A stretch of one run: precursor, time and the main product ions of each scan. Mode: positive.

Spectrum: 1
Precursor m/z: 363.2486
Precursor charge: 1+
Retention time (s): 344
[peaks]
363.2433	384
322.8463	191
307.0962	449
271.9587	152
239.8410	87
184.0295	82
149.0211	999

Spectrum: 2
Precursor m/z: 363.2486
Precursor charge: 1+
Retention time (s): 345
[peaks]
355.2325	24
346.0811	203
345.2354	191
327.3524	20
318.9198	39
305.1460	53
265.1385	161
263.1340	31
247.0197	999
233.1296	21
148.9483	155
140.9407	20
99.0833	237

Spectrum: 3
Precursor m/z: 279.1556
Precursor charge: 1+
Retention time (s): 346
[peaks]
261.8286	69
261.1223	613
251.1906	64
244.1185	23
243.2221	25
237.7365	56
235.1124	41
233.0704	38
223.1671	76
219.0280	92
209.1629	31
204.9887	999
203.2516	80
183.1625	34
179.1314	21
166.9602	154
151.1387	53
149.0610	238

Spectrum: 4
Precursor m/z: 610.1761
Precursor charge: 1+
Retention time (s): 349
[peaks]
418.9872	43
415.0309	92
400.9789	101
355.0648	999
344.9707	46
299.0572	175
285.0054	250
281.0473	137
266.9952	33
239.0912	120
221.0810	263
167.0531	27
149.0426	162

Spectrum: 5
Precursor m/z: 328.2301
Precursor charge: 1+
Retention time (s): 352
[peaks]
318.8528	895
317.8658	237
313.3771	247
310.1360	225
307.0652	255
300.1765	576
252.1112	200
229.9213	654
224.9745	307
162.9020	264
146.8966	264
98.9831	999

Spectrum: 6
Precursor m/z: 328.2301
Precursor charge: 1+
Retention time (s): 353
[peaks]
311.1936	474
310.2108	999
300.8786	127
300.1907	425
292.2668	67
287.1254	53
286.0896	131
284.9449	95
284.1281	76
281.2142	62
272.2196	62
270.1023	885
265.8970	72
265.0927	75
252.9433	535
252.0395	362
250.8987	411
242.0306	84
241.0421	112
238.1104	72
234.0043	51
209.1450	52
208.1132	95
207.0891	92
183.1827	75
178.1209	49
174.9909	75
136.9447	49

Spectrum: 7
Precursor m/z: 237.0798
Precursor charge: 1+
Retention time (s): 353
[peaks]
237.0785	44
227.9223	47
219.0773	34
195.0334	999
191.0827	22
152.9873	29
134.9769	125
116.9666	989
105.0322	25

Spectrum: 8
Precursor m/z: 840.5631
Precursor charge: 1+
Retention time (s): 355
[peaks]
788.4935	55
655.4934	111
633.5686	276
526.7872	57
516.5797	67
354.3900	54
351.7857	71
336.0506	56
274.3308	55
209.1534	52
207.9948	999
187.0476	54
120.9651	193

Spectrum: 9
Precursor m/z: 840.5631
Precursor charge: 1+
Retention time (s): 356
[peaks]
823.5918	88
822.5497	82
812.6062	38
808.6085	35
804.1173	43
796.2266	44
782.4895	32
770.4058	46
753.6339	197
742.8506	138
656.9640	33
655.6752	999
654.5730	33
647.9605	24
633.7917	211
626.3953	46
591.5596	32
556.2965	31
542.5916	20
493.6610	20
487.5702	26
422.7895	23
384.3132	31
223.9849	24
207.9704	177

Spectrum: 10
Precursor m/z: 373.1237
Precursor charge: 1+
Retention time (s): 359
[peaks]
364.8645	52
358.2311	57
357.1843	417
356.2908	156
355.2368	999
341.1976	110
337.2396	69
329.1666	155
327.3633	108
319.3578	75
315.0797	167
312.7027	107
303.3695	69
297.1910	73
287.9281	56
285.0916	74
284.1996	95
283.2795	173
263.0208	136
261.1859	77
260.2334	97
241.1702	85
224.9756	63
223.1322	224
219.2036	58
187.1113	79
179.1464	271
133.1314	67

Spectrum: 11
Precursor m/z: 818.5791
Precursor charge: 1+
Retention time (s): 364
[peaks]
801.3934	50
800.3695	114
786.3207	30
776.1046	22
774.4934	25
761.6497	27
747.0669	29
733.8593	37
731.5173	108
720.3672	81
704.3284	37
688.2803	25
677.4281	22
672.5920	34
649.8662	43
635.5970	20
633.6300	999
618.4922	40
615.4347	44
605.7170	28
574.4516	34
535.0132	35
407.3703	26

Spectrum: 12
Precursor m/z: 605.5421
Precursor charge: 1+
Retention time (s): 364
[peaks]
605.5410	999
512.2302	24
267.2637	93
265.2488	247
250.7599	19
247.2392	103
219.7510	22
205.1931	25
195.1272	19
193.1906	22
165.1610	68
163.1458	54
153.1253	38
151.1463	51
149.1308	143
137.1304	81
135.1148	281
127.1104	26
127.0714	19
123.1152	185
121.0995	299
111.1152	211
111.0797	21
109.0996	435
107.0841	66
97.0999	361
95.0843	618
93.0686	97

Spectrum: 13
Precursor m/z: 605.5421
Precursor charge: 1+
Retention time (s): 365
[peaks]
596.2455	509
589.2048	106
588.3920	524
587.2782	999
575.5585	87
573.3770	184
570.4825	372
569.5375	264
561.0862	249
560.1325	107
547.3491	774
543.0364	187
531.6886	134
530.8276	171
525.1987	211
520.9213	150
520.1197	127
513.8054	85
505.3199	245
496.9536	95
482.3438	95
479.5356	182
365.8272	212
267.2339	565
265.2861	930
247.2231	158
237.2100	93
137.1336	107

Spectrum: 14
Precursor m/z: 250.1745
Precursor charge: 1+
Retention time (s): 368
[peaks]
233.0453	469
232.1519	999
222.9948	46
215.1508	120
209.9326	32
208.8893	69
208.0735	119
207.0426	31
206.2371	74
204.1435	190
200.1174	44
192.2426	30
190.9312	201
189.9215	179
175.0950	122
167.8683	35
166.1527	85
164.8801	35
151.0648	66
144.1550	38
137.0026	87
133.0649	56
128.9995	43
127.1429	64
121.0947	44
112.0416	47

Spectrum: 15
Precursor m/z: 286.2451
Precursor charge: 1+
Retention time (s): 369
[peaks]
224.9622	25
177.0648	999
160.9743	26
124.9981	22
111.0190	25
97.0036	32

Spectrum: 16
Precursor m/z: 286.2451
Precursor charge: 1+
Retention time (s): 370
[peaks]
270.0385	31
269.2201	999
268.3040	801
258.2007	62
254.2561	130
252.2722	66
251.1492	217
244.9033	53
244.1884	32
240.3033	78
230.2253	83
226.1530	156
224.1874	70
222.9510	57
209.0117	34
200.8878	29
200.1421	50
198.2169	40
197.1819	33
193.0550	94
177.0309	296
176.1831	43
141.1849	65
130.0370	31
121.1040	38
114.0319	51
112.9610	37
83.0212	61

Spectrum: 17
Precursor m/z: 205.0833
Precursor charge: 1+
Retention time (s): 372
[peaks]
202.9142	32
188.0615	447
187.1891	999
177.0143	204
169.1974	190
163.9189	132
162.9819	54
161.0960	49
159.0984	102
148.9913	74
147.8578	27
147.0703	227
145.1907	143
137.1223	61
133.0161	439
123.1149	173
111.1246	46
109.0363	117
105.0104	39

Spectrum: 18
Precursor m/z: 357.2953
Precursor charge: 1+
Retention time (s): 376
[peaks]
326.8487	187
326.1363	37
316.8540	999
311.1162	55
303.8180	25
299.1248	25
295.1242	102
287.1307	148
287.0027	68
286.1267	50
276.8132	57
275.1372	27
267.9635	257
251.1553	83
244.0567	192
243.0526	111
237.9191	63
227.9220	255
227.0435	65
185.8291	21
182.2079	25
153.1088	41
152.1047	55
134.9272	21
127.0851	58
115.0375	454
105.0323	69

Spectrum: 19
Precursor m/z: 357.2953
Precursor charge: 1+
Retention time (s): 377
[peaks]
340.1601	81
339.1145	207
326.1867	49
325.0530	32
321.1764	31
311.2965	29
310.1580	23
301.2145	39
297.0912	30
288.1898	24
287.1426	170
286.1379	43
269.0655	23
251.2444	39
245.1468	999
244.2604	25
243.0520	32
227.0692	187
132.9891	158
115.0005	398

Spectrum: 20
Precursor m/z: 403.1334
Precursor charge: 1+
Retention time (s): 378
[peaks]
403.1376	999
394.4013	59
386.2438	237
385.2999	372
376.0630	38
375.2940	26
371.1004	150
369.9568	33
367.9846	26
367.3594	78
358.3346	33
357.1483	49
351.2737	30
345.3275	62
343.0380	299
329.2366	31
327.2823	40
326.2500	41
325.2587	43
318.1808	59
305.0548	41
291.2232	28
289.2195	56
287.1634	61
283.2661	67
255.1216	27
210.1568	33
193.0712	39

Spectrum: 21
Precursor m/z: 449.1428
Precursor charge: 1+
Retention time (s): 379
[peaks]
449.1411	67
409.7777	35
393.0807	553
337.0187	999
320.8482	35
318.8525	34
260.9886	344
163.0141	41
151.0134	28
147.1144	83
109.0741	24

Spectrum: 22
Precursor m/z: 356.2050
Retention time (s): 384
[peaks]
356.2052	328
320.2284	23
316.8535	70
286.1275	999
267.9641	28
250.1512	514
238.1513	59
206.1620	38
204.0503	57
168.0741	44
154.0952	20
152.1048	150
127.0848	129

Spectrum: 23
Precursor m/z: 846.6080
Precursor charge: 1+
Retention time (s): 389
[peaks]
830.2783	38
828.6599	309
823.6445	55
817.1591	36
804.2917	35
802.0569	87
788.3011	69
759.5627	109
758.4945	46
752.4681	49
750.1582	57
748.6938	82
744.6437	56
698.5284	42
679.6725	72
662.4113	94
661.6492	999
605.4904	111
582.1028	90
564.3608	354
562.2921	88
561.6017	58
487.4335	35
474.2145	56
472.2627	51
398.2730	132
360.0514	47
337.1962	38

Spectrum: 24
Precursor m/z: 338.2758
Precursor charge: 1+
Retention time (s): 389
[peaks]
338.2754	999
321.0782	17
306.2496	799
268.1616	20
240.0466	20
236.1723	71
228.0469	60
224.1725	56
195.1463	290
176.0163	45
175.0129	51
170.0770	19
164.0165	64
163.0132	84
160.0814	36
154.0952	68
152.0166	34
151.0132	57
142.0714	48
127.0846	17
98.9831	22

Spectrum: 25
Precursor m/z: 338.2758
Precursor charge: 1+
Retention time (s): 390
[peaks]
321.2081	150
320.1649	166
306.8804	59
306.2215	999
294.1614	37
293.2681	44
268.2089	106
236.1721	59

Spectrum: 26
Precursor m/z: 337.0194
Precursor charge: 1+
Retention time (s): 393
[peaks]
320.1399	134
319.2615	999
301.2296	205
295.1026	155
292.0162	72
279.1841	98
277.1844	204
273.2117	83
267.1067	67
261.2157	122
259.0927	46
257.1637	68
254.9224	53
251.0762	82
248.1907	75
241.1833	59
232.1251	44
227.1854	182
221.1295	81
216.9936	48
202.9504	124
175.8382	57
175.0420	142
164.0723	174
162.9786	347
159.0822	63
141.0447	65
83.1154	216

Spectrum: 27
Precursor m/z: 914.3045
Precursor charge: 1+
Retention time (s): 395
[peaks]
897.5706	345
896.4380	713
895.6542	705
879.4276	202
878.4436	999
868.9678	406
868.0670	305
860.4681	485
856.1572	303
854.5226	357
853.6534	680
833.6647	263
829.5518	276
828.4813	314
827.6812	733
826.5161	854
795.4336	270
792.2844	218
784.3092	207
774.7195	254
769.9465	560
718.5361	219
650.3690	242
630.5614	472
567.5807	205
460.8712	224
455.4120	286
373.3840	201

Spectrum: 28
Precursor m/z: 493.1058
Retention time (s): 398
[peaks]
484.9708	58
476.2856	331
475.2455	999
471.1984	84
461.2232	47
457.2794	139
450.2238	110
448.3808	142
443.2224	93
435.9639	53
435.1688	102
433.0178	549
431.1867	78
430.2227	241
427.8248	76
421.2201	82
419.3764	62
413.2797	64
407.9298	80
396.2060	72
383.3222	92
373.3104	64
349.2856	55
341.1848	79
307.3273	96
274.2823	56
273.1331	94
195.2038	103

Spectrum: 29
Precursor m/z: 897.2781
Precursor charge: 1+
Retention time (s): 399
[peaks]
888.4374	317
879.6381	349
878.7990	442
875.9396	223
867.5837	184
863.5375	172
862.0942	163
853.3605	335
837.3364	393
835.6345	302
812.2416	208
810.6614	999
809.6548	296
799.7869	285
798.8926	356
772.3461	166
728.7631	229
712.9481	304
712.2920	293
709.3297	222
614.1785	167
539.4304	222
511.3526	198
493.2271	162
450.3168	195
449.2291	372
393.0297	195
207.9830	622

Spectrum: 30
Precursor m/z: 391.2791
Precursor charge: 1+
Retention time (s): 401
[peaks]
374.1848	174
373.1783	73
279.1089	999
260.9942	256
211.0737	23
166.9724	176
148.9742	894
113.0809	286
71.0902	67

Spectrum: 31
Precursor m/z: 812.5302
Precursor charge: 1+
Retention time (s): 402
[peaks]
795.4780	43
794.5818	25
727.4479	28
725.5404	848
724.3927	33
714.7058	503
692.6611	28
645.7793	42
628.2311	39
627.5298	926
626.7793	36
605.7450	751
528.4016	46
454.3482	88
428.4871	29
207.9484	999

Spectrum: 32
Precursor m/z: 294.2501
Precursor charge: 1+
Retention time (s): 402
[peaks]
294.2501	596
277.0737	56
224.1724	319
195.1462	550
154.0952	999
142.0954	126
113.0694	55

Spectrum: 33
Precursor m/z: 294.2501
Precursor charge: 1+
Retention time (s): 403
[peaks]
277.1252	95
276.1606	120
263.1102	30
258.2798	31
252.7270	41
248.2731	22
224.0812	999
195.1809	104
154.0956	353
142.1069	37

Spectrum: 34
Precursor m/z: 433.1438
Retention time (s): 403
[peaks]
433.1433	999
418.1198	164
417.1119	8
403.0964	137
400.1103	11
385.0859	15
377.0858	13
322.9118	13
321.0246	9
320.9152	17
244.9935	17
212.9436	14
210.9468	109
208.9500	79
98.9829	334

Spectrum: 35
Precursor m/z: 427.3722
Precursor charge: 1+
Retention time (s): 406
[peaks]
357.0673	33
338.2709	41
295.1476	23
290.2201	20
269.2066	48
215.8848	22
195.9272	23
147.0634	57
136.0599	52
129.0528	574
125.9776	22
111.0425	999
108.9917	23
101.0584	573
98.0777	21
95.0088	21

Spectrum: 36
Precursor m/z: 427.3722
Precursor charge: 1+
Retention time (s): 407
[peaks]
410.2222	57
409.3000	70
358.1547	28
287.1967	222
269.1228	999
129.0484	135
111.0773	35

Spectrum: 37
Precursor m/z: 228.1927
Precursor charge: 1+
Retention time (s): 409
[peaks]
211.1153	999
210.1837	114
193.1272	800
175.1142	350
151.1867	26

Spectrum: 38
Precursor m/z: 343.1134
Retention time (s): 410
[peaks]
334.1963	26
326.8486	38
326.1028	151
325.1832	279
308.2184	31
307.1935	53
301.0637	37
299.3458	146
297.2606	54
287.1998	87
283.0504	102
275.1139	116
258.1737	44
255.0975	31
243.1264	999
240.2177	342
239.0948	27
231.1325	240
224.9683	65
223.0986	37
221.1045	53
199.0311	53
187.1603	55
186.2257	21
169.1036	26
119.0767	96
105.0573	23
100.8520	34

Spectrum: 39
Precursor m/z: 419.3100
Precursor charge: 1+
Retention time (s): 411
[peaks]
410.3382	30
403.2090	31
402.1401	189
401.1346	320
391.0115	28
387.2935	32
384.3462	91
383.1194	76
381.2818	32
377.3184	79
375.9149	40
375.1830	34
363.1551	35
361.0144	54
358.8593	162
349.3553	26
343.2127	25
333.7948	68
301.0979	32
299.1017	41
297.1586	35
293.2162	728
275.0639	999
271.0993	27
261.1942	57
149.0150	182
127.1402	547
71.0889	22

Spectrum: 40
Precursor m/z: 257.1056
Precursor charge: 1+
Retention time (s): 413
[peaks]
241.0622	85
240.1386	205
239.1895	999
229.7896	21
229.1573	69
225.2311	89
221.0809	82
220.2212	23
215.9803	63
215.0777	109
214.2101	23
213.1255	33
201.1772	116
199.1112	167
197.0520	364
186.0727	33
183.0246	53
173.1010	21
166.1417	20
159.0411	96
138.0732	40
137.1268	45
130.0494	24
123.1558	22
115.0540	21
109.1109	27
93.0293	53
80.9275	21

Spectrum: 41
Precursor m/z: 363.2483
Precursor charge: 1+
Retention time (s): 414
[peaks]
346.9212	29
346.2512	169
345.1562	456
333.2430	30
327.3609	57
319.0168	28
317.2348	38
305.0576	32
303.1228	90
276.9936	25
271.2945	20
265.1949	230
264.2942	28
247.1778	999
148.9986	152
123.0966	24
99.1085	302

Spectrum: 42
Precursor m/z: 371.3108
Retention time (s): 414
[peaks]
361.9578	68
355.0629	48
345.9818	24
339.2717	38
329.0019	83
315.3488	30
310.9920	103
285.0060	72
284.1455	23
280.0356	23
268.9442	59
268.2597	446
245.9569	40
244.9549	59
195.0329	999
170.8949	22
168.8309	28
147.0632	107
138.9909	82
133.0843	51
129.0528	678
128.9523	47
116.9664	132
111.0425	554
101.0584	214

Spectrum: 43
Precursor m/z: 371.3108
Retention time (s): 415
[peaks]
355.0286	196
354.2918	57
353.2367	123
329.0757	92
327.0232	23
313.2417	46
311.0801	24
268.2437	166
259.1494	999
241.1001	260
146.9710	173
129.0117	222
111.0788	33

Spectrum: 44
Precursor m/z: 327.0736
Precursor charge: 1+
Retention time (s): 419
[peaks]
310.1279	71
309.1488	281
299.3338	26
291.3111	23
271.1786	27
267.0399	125
257.1630	37
253.1428	52
250.9528	999
247.1277	22
239.1532	30
231.2475	26
183.2286	31
174.9874	153
133.0694	55
123.1447	23

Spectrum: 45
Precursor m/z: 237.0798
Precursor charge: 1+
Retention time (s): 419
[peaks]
227.9219	37
219.0772	79
209.0929	212
195.0331	999
193.0983	33
191.0827	291
159.0417	58
152.9870	31
134.9767	116
131.0473	34
116.9664	899
105.0321	32

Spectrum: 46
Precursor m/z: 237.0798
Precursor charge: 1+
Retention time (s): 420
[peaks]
219.1060	363
209.0925	114
194.9937	999
193.1712	38
191.0501	107
179.1282	23
177.1113	61
159.0207	36
149.1613	26

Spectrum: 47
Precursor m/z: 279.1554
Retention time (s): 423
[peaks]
262.1909	51
261.1695	744
252.7459	28
251.1789	88
247.1047	76
243.1967	58
238.0461	35
236.7729	123
235.1445	81
223.1664	91
221.2404	34
219.2418	64
209.1485	37
205.0888	999
173.2239	54
167.0963	131
166.1597	22
163.1359	36
149.0672	318
137.0836	77
135.1145	33
133.0387	46
124.1348	21
95.1321	29

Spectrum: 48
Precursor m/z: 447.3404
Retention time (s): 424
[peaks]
438.4132	76
431.1589	745
430.1379	580
429.1442	829
421.8223	54
415.5070	79
411.1025	141
403.9769	78
402.9377	133
390.9683	98
388.9895	177
386.9429	320
373.2816	62
370.2383	95
349.1048	86
335.2098	55
321.2280	59
315.2251	77
307.2578	584
293.3543	76
289.1174	999
279.1549	62
275.1548	80
257.2076	104
184.8637	53
148.8824	77
141.1149	805
85.0382	177

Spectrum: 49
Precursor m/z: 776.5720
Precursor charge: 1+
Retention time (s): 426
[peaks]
762.1825	102
761.4785	122
758.5040	140
754.3037	76
740.8284	32
740.2101	36
733.8743	111
732.9469	91
728.2965	49
723.3845	126
718.0519	126
683.8044	38
664.2925	37
648.2484	133
591.5594	999
589.6934	64
520.2429	64
513.6981	23
494.2411	83
492.0452	65
465.2005	26
453.2794	60
431.2790	48
368.3642	43
363.2050	40
187.0906	92
185.1928	28
184.1063	41

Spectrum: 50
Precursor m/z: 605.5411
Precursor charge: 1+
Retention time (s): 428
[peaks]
605.5407	999
497.0686	19
410.2750	21
399.4637	19
299.8571	20
267.2653	101
265.2485	247
247.2388	119
213.2477	21
202.0679	24
179.1745	21
167.1382	21
163.1456	55
153.1250	31
151.1452	51
149.1300	142
137.1304	122
135.1147	282
125.1311	38
125.0942	21
123.1151	220
121.0994	304
111.1152	173
109.0996	511
107.0839	59
97.0999	349
95.0842	675
93.0686	86

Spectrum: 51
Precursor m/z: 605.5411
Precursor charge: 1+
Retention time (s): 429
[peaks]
596.0364	148
588.3392	588
587.3805	690
575.9847	144
573.2743	152
570.1537	212
559.3992	202
549.9009	215
547.3464	235
546.1570	195
545.3448	298
544.4981	112
542.9731	134
531.5205	131
523.0143	95
521.3575	129
520.4518	317
509.1957	86
503.2031	88
491.3578	84
472.2268	124
361.2720	90
267.3149	331
265.2957	999
258.9563	110
247.2031	221
211.2350	232
190.1649	120

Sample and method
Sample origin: Homo sapiens
Acquired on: LTQ Orbitrap Velos
Run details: extract: MPLEx chloroform/methanol, organic phase (lipids); strain: Calu-3; treatment: pandemic H1N1 influenza virus (Cal04); time: 48 h; method: lipidomics LC-MS/MS, positive mode, C18 column, LTQ Orbitrap Velos; material: cultured lung cells, lipid extract
Title: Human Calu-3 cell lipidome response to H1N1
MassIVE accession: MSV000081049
